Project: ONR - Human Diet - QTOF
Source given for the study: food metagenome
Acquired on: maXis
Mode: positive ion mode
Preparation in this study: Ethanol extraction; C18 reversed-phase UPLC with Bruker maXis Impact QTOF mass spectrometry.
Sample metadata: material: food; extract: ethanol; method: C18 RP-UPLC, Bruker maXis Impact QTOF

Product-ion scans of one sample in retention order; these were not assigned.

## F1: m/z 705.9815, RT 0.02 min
582.024/5  602.022/19  644.012/100  645.016/18  705.981/33

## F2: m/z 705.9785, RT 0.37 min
84.960/7  582.012/7  602.025/24  603.023/9  622.034/6  644.009/100  645.017/13  646.018/5  685.989/5  705.982/37

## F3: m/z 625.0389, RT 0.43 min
477.990/4  540.007/11  622.029/100  623.032/18

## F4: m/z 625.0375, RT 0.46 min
540.005/11  622.029/100  623.032/17

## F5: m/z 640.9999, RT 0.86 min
602.030/100

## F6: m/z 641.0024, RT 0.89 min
517.994/27  602.027/100

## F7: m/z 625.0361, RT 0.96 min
477.989/4  540.006/11  622.029/100  623.032/17

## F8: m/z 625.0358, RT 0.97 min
477.989/4  540.005/11  622.029/100  623.031/18

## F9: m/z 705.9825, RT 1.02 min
158.968/6  226.953/5  582.020/7  602.022/30  644.013/100  645.012/13  684.341/7  685.970/7  705.982/45

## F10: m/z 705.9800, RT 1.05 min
602.029/17  644.009/100  645.016/15  646.026/5  705.980/22

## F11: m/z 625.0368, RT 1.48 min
540.006/11  622.029/100  623.032/18

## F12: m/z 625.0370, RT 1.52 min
477.989/4  540.006/12  622.028/100  623.031/18

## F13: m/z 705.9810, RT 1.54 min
226.951/5  582.016/6  602.021/20  622.028/5  644.010/100  645.012/18  705.982/39

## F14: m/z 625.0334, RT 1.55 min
477.989/4  540.006/11  622.029/100  623.032/17

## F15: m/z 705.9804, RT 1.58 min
602.020/10  644.011/100  645.022/12  705.978/18

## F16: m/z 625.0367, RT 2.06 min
477.990/5  540.007/12  622.029/100  623.032/18

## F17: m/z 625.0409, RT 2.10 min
477.989/4  540.007/11  622.029/100  623.032/18

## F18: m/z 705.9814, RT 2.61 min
602.018/18  644.012/100  645.014/13  646.013/7  705.978/21

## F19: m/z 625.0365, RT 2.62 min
477.989/5  540.006/12  622.029/100  623.032/18

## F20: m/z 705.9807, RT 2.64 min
602.018/13  644.011/100  645.008/8  705.977/21

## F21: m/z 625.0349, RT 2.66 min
477.989/5  540.006/11  622.029/100  623.032/18

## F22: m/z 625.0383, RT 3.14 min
477.990/4  540.007/12  622.029/100  623.032/18

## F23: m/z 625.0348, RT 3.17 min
540.006/11  622.029/100  623.032/17

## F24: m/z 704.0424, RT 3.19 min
574.876/5  602.018/9  603.034/7  644.009/100  645.011/15  685.970/6

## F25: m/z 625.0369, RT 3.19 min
540.006/11  622.029/100  623.032/17

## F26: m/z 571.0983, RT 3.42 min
293.014/11  294.019/5  301.072/100  302.075/16  303.074/4  314.997/12

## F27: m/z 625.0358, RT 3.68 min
477.990/4  540.006/12  622.029/100  623.032/17

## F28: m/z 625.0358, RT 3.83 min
477.988/4  540.006/11  622.029/100  623.032/18

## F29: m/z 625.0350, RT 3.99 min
477.990/4  540.006/11  622.029/100  623.032/18

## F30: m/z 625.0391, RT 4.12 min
477.989/4  540.006/11  622.029/100  623.031/18

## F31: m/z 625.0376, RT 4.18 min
477.989/4  540.007/11  622.029/100  623.032/17

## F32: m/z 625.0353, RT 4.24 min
477.989/4  540.006/11  558.018/4  622.029/100  623.032/17

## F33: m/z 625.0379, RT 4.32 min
477.990/5  540.006/12  622.029/100  623.032/18

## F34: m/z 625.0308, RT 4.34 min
540.007/11  622.029/100  623.032/17

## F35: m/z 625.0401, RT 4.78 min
477.990/4  540.006/11  622.029/100  623.032/18

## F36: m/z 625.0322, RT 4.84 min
477.990/4  540.006/11  622.029/100  623.032/18

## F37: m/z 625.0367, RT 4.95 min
477.990/4  540.007/12  622.029/100  623.032/17

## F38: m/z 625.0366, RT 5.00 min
540.006/11  622.029/100  623.032/17

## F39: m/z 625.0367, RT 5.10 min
477.990/4  540.006/12  622.029/100  623.032/17

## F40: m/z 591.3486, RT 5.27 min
191.083/4  233.133/19  278.189/100  279.192/20

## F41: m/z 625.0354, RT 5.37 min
477.990/4  540.007/11  622.029/100  623.032/18

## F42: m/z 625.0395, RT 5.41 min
477.990/4  540.006/11  622.029/100  623.032/18

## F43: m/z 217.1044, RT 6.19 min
103.005/23  184.113/100  212.106/81

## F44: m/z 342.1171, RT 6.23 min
212.105/13  268.096/100  269.100/23  276.089/6  280.065/8  298.074/7  305.079/6  314.085/11  316.085/9  319.097/5  328.102/7  333.108/5  334.097/13  342.116/8

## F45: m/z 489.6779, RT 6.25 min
268.097/44  269.100/8  305.081/8  314.086/28  316.085/6  319.097/21  328.101/57  329.105/6  333.112/52  334.105/7  342.117/100  343.120/12  388.107/8  489.677/6

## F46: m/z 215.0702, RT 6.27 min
84.959/12  84.995/6  130.998/4  156.083/4  184.112/100  185.115/8  212.107/55  213.107/9

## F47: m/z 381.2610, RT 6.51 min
111.080/3  171.061/35  173.077/18  381.261/100

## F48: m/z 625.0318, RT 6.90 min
477.989/4  540.006/11  622.029/100  623.032/16

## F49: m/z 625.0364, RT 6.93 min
477.989/4  540.006/11  622.029/100  623.032/17

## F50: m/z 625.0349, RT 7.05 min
477.989/4  540.006/11  622.029/100  623.032/18

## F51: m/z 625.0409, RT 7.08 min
540.006/10  622.029/100  623.031/17

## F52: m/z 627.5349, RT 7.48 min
333.948/4  341.302/4  479.990/4  542.010/14  624.033/100  625.033/16

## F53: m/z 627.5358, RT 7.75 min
341.301/7  542.009/24  623.058/5  624.034/100  625.045/13  627.538/7

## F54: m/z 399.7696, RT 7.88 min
86.097/12  124.999/14  163.016/18  184.076/9  283.265/5  295.194/6  311.291/12  313.207/15  321.209/55  322.210/10  331.217/16  339.220/100  340.225/13  357.230/29

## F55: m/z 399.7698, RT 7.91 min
86.096/13  124.999/35  163.016/27  184.073/8  283.263/10  295.196/12  311.294/13  313.204/11  321.210/59  322.211/8  331.215/13  339.220/100  340.223/18  357.231/24

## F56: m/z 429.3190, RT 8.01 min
311.294/38  321.210/6  429.319/100

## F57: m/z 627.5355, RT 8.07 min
97.065/5  135.001/4  341.309/6  477.993/6  542.011/15  560.018/13  624.036/100  625.040/24

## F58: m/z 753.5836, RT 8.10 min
146.981/16  184.073/100  264.270/4  363.289/6  392.288/5  551.502/7  570.526/6  573.486/8  694.519/4  697.480/6  698.481/5

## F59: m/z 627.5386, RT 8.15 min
184.073/7  269.933/6  341.298/6  542.017/15  560.029/5  624.033/100  625.031/27  627.534/8

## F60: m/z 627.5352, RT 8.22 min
161.102/4  312.712/5  415.977/5  478.000/5  479.987/7  541.009/6  542.011/14  624.034/100  625.032/17  627.536/5

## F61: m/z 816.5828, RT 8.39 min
146.982/12  184.073/100  185.075/4  629.552/14  633.523/4  757.515/15  758.515/5  782.570/4  816.590/16

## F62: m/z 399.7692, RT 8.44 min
86.096/9  124.998/5  163.016/15  283.263/5  295.197/5  311.295/100  312.298/16  313.202/6  314.213/4  321.210/24  331.212/9  339.220/49  340.223/10  357.234/15

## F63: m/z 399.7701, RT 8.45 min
86.096/12  124.999/9  163.014/6  181.028/6  295.195/10  311.295/100  312.299/14  313.204/15  321.209/32  322.216/7  331.218/14  339.222/55  340.224/14  357.235/21

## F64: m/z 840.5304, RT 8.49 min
146.980/24  184.072/100  185.076/14  577.519/17  599.498/30  600.501/15  653.544/16  655.568/94  656.572/65  657.568/16  723.496/33  724.501/15  782.567/64  783.562/42

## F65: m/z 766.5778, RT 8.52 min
184.073/100  185.076/15  186.078/12  763.593/5

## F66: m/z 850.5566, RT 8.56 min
146.982/30  184.073/24  478.336/8  504.347/7  577.525/19  578.505/6  599.498/30  600.504/10  723.493/49  724.499/25  781.559/6  782.569/100  783.569/44  784.576/15

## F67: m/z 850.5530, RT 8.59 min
146.980/40  184.074/16  478.331/8  504.353/9  577.521/14  578.526/5  599.502/37  600.509/11  723.493/32  724.496/27  725.517/5  782.569/100  783.573/60  784.575/18

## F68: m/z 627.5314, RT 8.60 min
385.178/5  395.981/4  540.011/6  542.008/14  624.035/100  625.049/15  625.348/4  627.532/6

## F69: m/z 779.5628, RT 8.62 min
86.097/5  146.981/100  184.073/29  389.305/22  390.310/6  392.291/5  467.253/5  504.345/5  577.521/36  578.523/9  599.502/56  600.505/19  723.495/64  724.500/19

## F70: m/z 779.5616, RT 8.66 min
86.096/10  146.982/100  164.991/5  184.073/34  389.305/32  390.309/7  392.290/6  478.328/5  577.519/43  578.523/10  599.501/70  600.504/24  723.495/74  724.496/24

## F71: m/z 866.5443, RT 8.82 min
146.981/20  184.071/14  207.995/29  603.535/64  604.540/43  605.552/12  625.518/30  749.504/31  750.511/14  782.569/28  783.567/12  808.585/100  809.588/44  866.542/12

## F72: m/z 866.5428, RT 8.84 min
146.982/31  207.998/17  603.535/72  604.541/43  625.519/18  626.519/13  749.506/42  750.516/17  782.568/32  783.567/16  808.578/100  809.586/61  810.572/13  810.612/12

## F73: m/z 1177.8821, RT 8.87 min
146.981/18  184.073/100  599.503/14  723.496/22  749.510/32  750.508/17  760.591/15  782.570/79  783.571/46  784.568/17  786.594/26  787.603/12  808.580/81  809.589/53

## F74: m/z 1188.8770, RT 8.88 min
146.981/8  184.074/48  599.514/9  625.515/14  723.494/23  749.511/20  750.520/11  782.565/56  783.572/28  786.605/13  808.582/100  809.587/40  810.583/14  816.586/8

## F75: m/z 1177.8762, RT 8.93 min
146.982/20  184.073/100  599.504/15  625.529/11  723.492/13  749.509/13  750.515/9  760.593/8  782.569/78  783.570/32  786.598/17  808.584/68  809.586/45  810.595/9

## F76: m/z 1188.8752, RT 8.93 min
146.980/18  184.073/63  625.514/14  723.503/14  749.507/22  750.519/10  782.566/49  783.578/25  784.572/8  786.599/22  787.608/11  808.584/100  809.584/59  810.590/9

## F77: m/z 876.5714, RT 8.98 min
146.982/22  184.073/9  502.325/5  506.366/6  603.547/14  625.518/30  626.513/12  627.525/6  749.508/37  750.512/26  751.522/6  808.580/100  809.588/47  810.578/16

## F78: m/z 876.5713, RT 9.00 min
86.095/7  146.982/26  184.073/15  502.327/8  603.535/11  604.538/6  625.516/39  626.518/12  749.508/36  750.516/15  751.506/7  808.583/100  809.582/57  810.592/17

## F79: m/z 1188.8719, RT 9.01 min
146.981/14  184.072/46  599.500/7  603.533/8  625.516/17  723.493/11  749.502/17  782.566/34  783.573/12  786.597/16  787.608/9  808.583/100  809.585/41  810.591/12

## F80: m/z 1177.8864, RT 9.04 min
146.980/28  184.072/100  625.518/15  723.497/16  749.510/31  760.584/14  782.567/82  783.573/44  784.568/12  786.599/31  787.595/12  808.584/94  809.581/37  810.586/11

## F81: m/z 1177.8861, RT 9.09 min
146.981/17  184.073/100  625.513/12  723.495/20  724.509/9  749.509/22  750.510/10  760.591/16  782.566/59  783.572/32  786.599/23  787.603/12  808.582/95  809.586/48

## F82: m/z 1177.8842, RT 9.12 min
146.983/20  184.073/100  625.524/17  626.522/9  723.496/16  749.504/27  750.519/11  760.585/13  782.569/63  783.568/29  786.603/25  787.597/9  808.582/84  809.589/43

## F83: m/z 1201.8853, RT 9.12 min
146.981/9  184.073/18  625.523/8  626.522/7  749.507/21  750.515/10  782.557/9  783.568/8  786.601/5  808.581/100  809.587/39  810.588/11

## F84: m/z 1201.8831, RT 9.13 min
86.095/6  146.982/19  184.073/18  603.539/8  625.518/20  626.521/9  749.508/24  750.517/10  782.570/12  783.573/10  786.608/7  808.586/100  809.585/48  810.590/13

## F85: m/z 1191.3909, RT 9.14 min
146.982/13  184.072/82  625.514/10  626.524/9  723.500/8  749.506/24  750.516/13  782.569/34  783.571/19  786.601/22  787.609/12  808.582/100  809.585/52  810.588/11

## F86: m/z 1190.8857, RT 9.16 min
146.981/19  184.073/76  625.517/16  626.513/10  723.488/8  749.510/30  750.511/12  782.570/32  783.569/15  786.602/23  787.607/11  808.583/100  809.587/47  810.587/15

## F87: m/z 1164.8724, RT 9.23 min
146.981/24  184.073/96  198.087/13  625.510/16  723.492/18  749.514/31  760.581/19  761.575/12  782.566/55  783.569/30  786.599/21  787.609/12  808.582/100  809.586/54

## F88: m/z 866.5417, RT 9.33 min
146.982/30  184.075/15  207.998/18  603.531/46  604.533/27  605.551/9  625.513/31  626.518/17  749.512/38  750.510/23  782.559/14  808.583/100  809.585/45  810.582/10

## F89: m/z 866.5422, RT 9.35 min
86.096/8  146.981/36  184.073/16  207.997/13  603.534/35  604.542/26  625.516/29  626.523/10  749.512/33  750.512/12  808.582/100  809.583/48  810.592/18  866.536/9

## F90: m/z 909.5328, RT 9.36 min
184.072/10  283.020/70  286.990/9  305.981/100  306.984/11  603.544/7  649.520/12  650.524/7  749.518/8  782.576/8  808.583/18  809.586/12  810.599/7  907.533/10

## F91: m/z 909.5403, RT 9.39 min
146.982/14  184.073/11  283.018/62  305.982/100  306.986/17  603.548/9  627.547/9  649.512/12  650.512/10  723.504/9  782.562/13  808.586/14  809.592/10  907.525/11
